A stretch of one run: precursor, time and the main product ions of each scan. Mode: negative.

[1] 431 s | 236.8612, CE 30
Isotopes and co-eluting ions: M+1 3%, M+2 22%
over 30%	72.9697 / 236.8610
5 to 30%	60.9931 / 95.9856 / 202.0788
up to 5%	201.0711 / 203.0859

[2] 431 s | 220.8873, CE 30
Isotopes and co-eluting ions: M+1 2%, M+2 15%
over 30%	56.9958 / 202.0788 / 203.0863 / 220.8874
5 to 30%	72.9697 / 178.9838 / 201.0715
up to 5%	59.9853 / 60.9930 / 72.9090 / 80.0119 / 95.9856

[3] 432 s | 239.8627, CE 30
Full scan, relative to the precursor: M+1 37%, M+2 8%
over 30%	72.9697 / 74.9678 / 223.0284
5 to 30%	60.9931 / 95.9857 / 97.9839 / 202.0788 / 203.0858 / 224.0287
up to 5%	59.9855 / 91.0220 / 201.0710 / 202.0553 / 239.8632

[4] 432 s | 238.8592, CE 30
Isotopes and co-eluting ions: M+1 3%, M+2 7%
over 30%	72.9697 / 74.9679 / 238.8595
5 to 30%	60.9931 / 95.9857 / 97.9838 / 202.0788 / 203.0866 / 223.0285
up to 5%	59.9853 / 91.0222 / 201.0716

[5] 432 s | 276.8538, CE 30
over 30%	202.0788 / 220.8873
5 to 30%	201.0719 / 203.0863
up to 5%	50.9949 / 56.9960 / 151.0084 / 220.8640 / 236.8620 / 238.8991 / 253.1536

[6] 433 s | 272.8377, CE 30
over 30%	60.9931 / 202.0788 / 203.0866 / 246.8583
5 to 30%	201.0711
up to 5%	72.9986 / 78.9595 / 84.1165 / 106.1324 / 144.9859 / 150.9480 / 152.9444 / 203.0334

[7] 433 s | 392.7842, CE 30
over 30%	202.0788 / 203.0867
5 to 30%	201.0711 / 202.0553 / 236.8615
up to 5%	117.1020 / 203.0488 / 235.0491 / 238.8614 / 251.7758 / 278.8720 / 310.8401

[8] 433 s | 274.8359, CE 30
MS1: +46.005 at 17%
over 30%	202.0788 / 203.0859
5 to 30%	60.9930 / 201.0708 / 248.8568
up to 5%	78.9591

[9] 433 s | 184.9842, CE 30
over 30%	114.9582
up to 5%	55.0472 / 56.9726 / 63.0787 / 113.9646 / 158.8910

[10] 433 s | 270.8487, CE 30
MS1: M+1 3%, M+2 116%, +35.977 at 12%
over 30%	202.0788 / 203.0860 / 270.8487
5 to 30%	60.9931 / 150.9464 / 201.0712
up to 5%	114.9262 / 184.0463

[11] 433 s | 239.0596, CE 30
over 30%	72.9698 / 74.9679
5 to 30%	60.9931 / 95.9858 / 97.9839 / 202.0788 / 203.0865 / 223.0285
up to 5%	59.9853 / 201.0714 / 224.0286

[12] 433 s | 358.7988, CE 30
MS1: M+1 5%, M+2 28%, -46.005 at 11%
over 30%	202.0788 / 220.8872
5 to 30%	201.0710 / 203.0859 / 236.8620
up to 5%	56.9958 / 58.9683 / 74.8947 / 202.9774 / 221.8915 / 238.8986 / 334.2709

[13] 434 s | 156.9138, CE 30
over 30%	72.9698 / 74.9937
5 to 30%	74.9681 / 78.9590 / 113.0612

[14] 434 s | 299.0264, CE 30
over 30%	202.0788 / 203.0862 / 282.9945 / 299.0262
5 to 30%	201.0713 / 283.9978
up to 5%	109.0460 / 196.9698 / 240.8593

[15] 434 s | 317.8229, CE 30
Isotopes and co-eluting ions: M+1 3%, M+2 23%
over 30%	202.0788 / 203.0866 / 236.8609
5 to 30%	78.9591 / 122.9605 / 201.0710 / 220.8872 / 238.8605
up to 5%	252.2717 / 254.8718

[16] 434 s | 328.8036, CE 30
over 30%	202.0788 / 203.0861 / 328.8048
5 to 30%	60.9931 / 72.9696 / 201.0715 / 246.8602 / 270.8494 / 272.8444 / 290.8575
up to 5%	82.0716 / 95.9862 / 209.1988 / 271.8503

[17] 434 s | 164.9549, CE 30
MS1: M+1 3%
over 30%	164.9549
5 to 30%	98.9632
up to 5%	43.0330 / 52.9621 / 52.9852 / 57.9209 / 121.0295 / 149.0095

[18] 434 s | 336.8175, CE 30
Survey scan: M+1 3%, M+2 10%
over 30%	202.0788 / 203.0862 / 236.8611
5 to 30%	172.9174 / 201.0714 / 238.8596
up to 5%	65.9045 / 105.1273 / 202.1022 / 211.7707 / 244.0193 / 254.8729

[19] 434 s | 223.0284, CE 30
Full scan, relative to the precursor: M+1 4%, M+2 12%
over 30%	202.0788 / 203.0862 / 223.0284
5 to 30%	56.9958 / 126.0561 / 201.0715
up to 5%	51.9871 / 69.9279 / 72.9698 / 74.9679 / 202.0995

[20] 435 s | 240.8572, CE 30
over 30%	72.9697 / 74.9678 / 224.0288 / 240.8578
5 to 30%	60.9931 / 93.0177 / 95.9857 / 97.9838 / 202.0788 / 203.0865 / 223.1088 / 225.0255
up to 5%	141.0668 / 201.0699

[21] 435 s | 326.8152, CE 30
over 30%	202.0788 / 203.0862 / 270.8484
5 to 30%	60.9932 / 201.0711 / 288.8590
up to 5%	225.2439 / 271.8494

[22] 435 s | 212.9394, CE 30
over 30%	174.9832 / 202.0788 / 203.0864
5 to 30%	64.9704 / 72.9697 / 74.9940 / 148.1133 / 154.9156 / 156.9128 / 156.9389 / 174.9238 / 192.9940 / 197.9991 / 201.0713

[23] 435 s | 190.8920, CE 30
over 30%	78.9590
5 to 30%	111.0091 / 152.9449
up to 5%	48.5760 / 48.6926 / 69.8717 / 82.6885 / 162.3172

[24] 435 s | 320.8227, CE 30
over 30%	202.0788 / 203.0860 / 236.8612
5 to 30%	72.9699 / 201.0712
up to 5%	95.9860 / 202.0552 / 236.8369 / 254.8719

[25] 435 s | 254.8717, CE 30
over 30%	202.0788 / 203.0860
5 to 30%	172.9175 / 201.0721 / 202.0551 / 236.8625
up to 5%	59.0136 / 68.0638 / 69.9046 / 73.9854 / 136.1522

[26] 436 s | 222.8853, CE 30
over 30%	202.0788 / 203.0859
5 to 30%	56.9958 / 201.0714 / 222.8854
up to 5%	52.0554 / 65.0931 / 72.9698 / 145.1509

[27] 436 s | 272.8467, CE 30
over 30%	60.9931 / 202.0788 / 203.0868 / 246.8586
5 to 30%	201.0714 / 272.8469
up to 5%	149.9464

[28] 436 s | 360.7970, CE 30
over 30%	202.0788 / 203.0859 / 220.8871 / 222.8849
5 to 30%	201.0703 / 202.0553 / 238.8599
up to 5%	207.8709 / 221.8920 / 236.8626 / 257.9455 / 281.9570 / 319.2273

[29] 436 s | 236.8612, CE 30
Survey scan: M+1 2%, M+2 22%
over 30%	72.9697 / 236.8611
5 to 30%	60.9931 / 95.9857 / 202.0788 / 203.0863
up to 5%	59.9853 / 201.0721

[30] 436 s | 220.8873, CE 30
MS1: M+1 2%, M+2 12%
over 30%	56.9957 / 202.0788 / 220.8871
5 to 30%	72.9697 / 178.9841 / 201.0728 / 203.0865
up to 5%	60.9930 / 80.0117 / 95.9859 / 98.0473

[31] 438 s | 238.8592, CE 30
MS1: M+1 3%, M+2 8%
over 30%	72.9697 / 74.9678 / 238.8594
5 to 30%	60.9930 / 95.9856 / 97.9839 / 202.0788 / 203.0865 / 223.0282
up to 5%	59.9853 / 91.0221 / 156.9391 / 201.0707

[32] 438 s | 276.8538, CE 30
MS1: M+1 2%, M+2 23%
over 30%	202.0788 / 220.8871
5 to 30%	56.9958 / 203.0858
up to 5%	68.9236 / 72.9699 / 78.9589 / 201.0725 / 202.1022 / 221.8916 / 236.8611 / 238.8974 / 267.8555 / 272.7850

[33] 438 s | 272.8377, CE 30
over 30%	60.9931 / 202.0788 / 203.0862 / 246.8582
5 to 30%	201.0714 / 202.1021
up to 5%	78.9589

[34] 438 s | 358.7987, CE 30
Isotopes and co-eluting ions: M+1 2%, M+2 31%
over 30%	202.0788 / 220.8876
5 to 30%	201.0723 / 203.0867 / 236.8618
up to 5%	56.9958 / 72.9698 / 119.0166 / 214.0086 / 220.8474 / 220.8596 / 238.8980 / 303.2778 / 356.9142

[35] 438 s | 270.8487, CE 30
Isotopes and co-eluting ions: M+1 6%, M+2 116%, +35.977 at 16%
over 30%	202.0788 / 203.0863 / 270.8484
5 to 30%	60.9931 / 150.9466 / 201.0716 / 202.1023
up to 5%	57.9685 / 115.9827 / 136.9521

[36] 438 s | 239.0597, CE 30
over 30%	72.9698 / 74.9678 / 202.0788 / 223.0285
5 to 30%	60.9931 / 95.9857 / 97.9837 / 203.0864 / 224.0276
up to 5%	59.9851 / 91.0220 / 156.9397 / 201.0705 / 223.0569

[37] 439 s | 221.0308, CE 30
over 30%	56.9957 / 72.9697 / 178.9837 / 202.0788
5 to 30%	201.0710 / 203.0863 / 221.0307
up to 5%	53.9940 / 79.0240 / 80.0115 / 82.9589 / 94.0002 / 95.9855

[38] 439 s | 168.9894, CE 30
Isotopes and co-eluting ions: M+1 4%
over 30%	41.9986 / 96.9700 / 101.9915 / 114.0207 / 150.9889 / 151.9995

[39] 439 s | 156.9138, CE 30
over 30%	74.9937 / 78.9593
5 to 30%	41.9986 / 44.0420 / 72.9698 / 113.0610

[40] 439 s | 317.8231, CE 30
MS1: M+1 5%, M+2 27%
over 30%	202.0788 / 203.0865
5 to 30%	201.0714 / 202.0553
up to 5%	50.9281 / 54.0745 / 57.9097 / 58.9848

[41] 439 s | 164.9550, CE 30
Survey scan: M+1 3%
over 30%	164.9548
5 to 30%	98.9632 / 121.0294
up to 5%	42.9831 / 149.0088

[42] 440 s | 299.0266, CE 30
over 30%	202.0788 / 203.0862 / 282.9950 / 299.0267
5 to 30%	150.9889 / 201.0715 / 283.9956
up to 5%	231.2904 / 241.7765 / 279.0400

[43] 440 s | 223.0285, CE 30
over 30%	202.0788 / 223.0285
5 to 30%	56.9958 / 126.0560 / 201.0711 / 203.0863
up to 5%	74.9681 / 98.9886 / 108.0482 / 136.0140 / 147.0714 / 166.8092 / 179.9846 / 180.9817

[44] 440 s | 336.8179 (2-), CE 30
over 30%	202.0788 / 203.0872
5 to 30%	201.0710 / 236.8606
up to 5%	71.3923 / 79.4757 / 86.6629 / 94.1564 / 172.9166 / 196.2721 / 236.2689 / 492.3254

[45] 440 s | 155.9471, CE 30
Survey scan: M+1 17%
over 30%	74.9938 / 155.9469
5 to 30%	41.9986 / 59.0193 / 72.9696 / 78.9591 / 113.0609 / 138.0394

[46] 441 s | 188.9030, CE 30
over 30%	150.9470
5 to 30%	62.1126 / 102.0560 / 184.6227 / 188.9030

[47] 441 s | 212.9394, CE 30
over 30%	174.9834 / 202.0788 / 203.0864
5 to 30%	64.9704 / 74.9940 / 78.9592 / 148.1133 / 194.9019 / 201.0710 / 202.0552 / 202.1023
up to 5%	63.9627 / 143.9919 / 205.8789

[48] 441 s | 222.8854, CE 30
over 30%	56.9958 / 179.9843 / 180.9806 / 202.0788 / 222.8858
5 to 30%	72.9698 / 74.9678 / 80.0117 / 126.0562 / 178.9837 / 201.0709 / 203.0867
up to 5%	95.9855 / 197.9948

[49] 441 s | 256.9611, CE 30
over 30%	202.0788 / 203.0861
5 to 30%	201.0716 / 230.8841 / 238.9513 / 256.9612
up to 5%	78.9591 / 158.9254 / 173.8600

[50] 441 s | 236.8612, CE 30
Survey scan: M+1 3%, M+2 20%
over 30%	72.9697 / 236.8610
5 to 30%	60.9931 / 95.9857 / 116.9285 / 202.0788
up to 5%	59.9852 / 113.0009 / 201.0708 / 203.0857

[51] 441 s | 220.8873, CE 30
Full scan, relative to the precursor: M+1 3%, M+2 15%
over 30%	56.9958 / 178.9837 / 202.0788 / 220.8873
5 to 30%	72.9697 / 201.0711 / 203.0861
up to 5%	60.9930 / 80.0119 / 95.9863 / 174.1340 / 179.0041 / 179.9845 / 196.9939

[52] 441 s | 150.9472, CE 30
over 30%	41.9986 / 94.9808 / 150.9464

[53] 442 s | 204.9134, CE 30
over 30%	202.0788 / 203.0862
5 to 30%	56.9959 / 201.0711 / 204.9140

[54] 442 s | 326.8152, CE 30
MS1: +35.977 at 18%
over 30%	202.0788 / 203.0866 / 270.8481
5 to 30%	201.0711 / 288.8601
up to 5%	248.8853

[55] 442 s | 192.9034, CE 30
over 30%	78.9592 / 157.0024 / 192.9053

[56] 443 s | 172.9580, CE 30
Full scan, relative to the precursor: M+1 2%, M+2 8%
over 30%	154.9475
5 to 30%	78.9592 / 155.9470 / 156.9440 / 172.9578
up to 5%	76.9702 / 90.9719

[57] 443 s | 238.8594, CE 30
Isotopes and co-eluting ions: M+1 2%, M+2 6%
over 30%	72.9697 / 74.9678 / 202.0788 / 203.0864 / 223.0282 / 238.8593
5 to 30%	60.9930 / 91.0221 / 95.9857 / 201.0705
up to 5%	97.9839 / 117.9288 / 195.1138 / 223.0569

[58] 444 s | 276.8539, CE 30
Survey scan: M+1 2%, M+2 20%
over 30%	202.0788 / 220.8873
5 to 30%	56.9959 / 201.0710 / 203.0861
up to 5%	58.9533 / 236.8611 / 238.8982

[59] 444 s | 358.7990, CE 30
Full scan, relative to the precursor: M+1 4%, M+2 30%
over 30%	202.0788 / 203.0857 / 220.8870
5 to 30%	201.0713 / 236.8613
up to 5%	109.1479 / 118.8649 / 202.1022 / 220.8592 / 236.2046 / 238.8974 / 314.0172

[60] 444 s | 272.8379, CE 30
over 30%	60.9931 / 202.0788 / 203.0862
5 to 30%	116.9287 / 201.0714 / 246.8584
up to 5%	81.9354

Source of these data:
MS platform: Thermo Orbitrap Exploris 120
Preparation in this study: Cells scraped in cold 80% methanol, sonicated, dried under nitrogen, reconstituted; HILIC (BEH Amide) negative-mode Orbitrap Exploris 120, m/z 70-1050, MS2 HCD; pooled QC injected every 10 runs.
Run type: pooled QC
Sample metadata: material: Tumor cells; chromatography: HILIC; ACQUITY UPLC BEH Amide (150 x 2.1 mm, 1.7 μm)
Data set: Comparative Untargeted Metabolomics of TIGAR-Knockout and Control HT29 CL.16E Cells
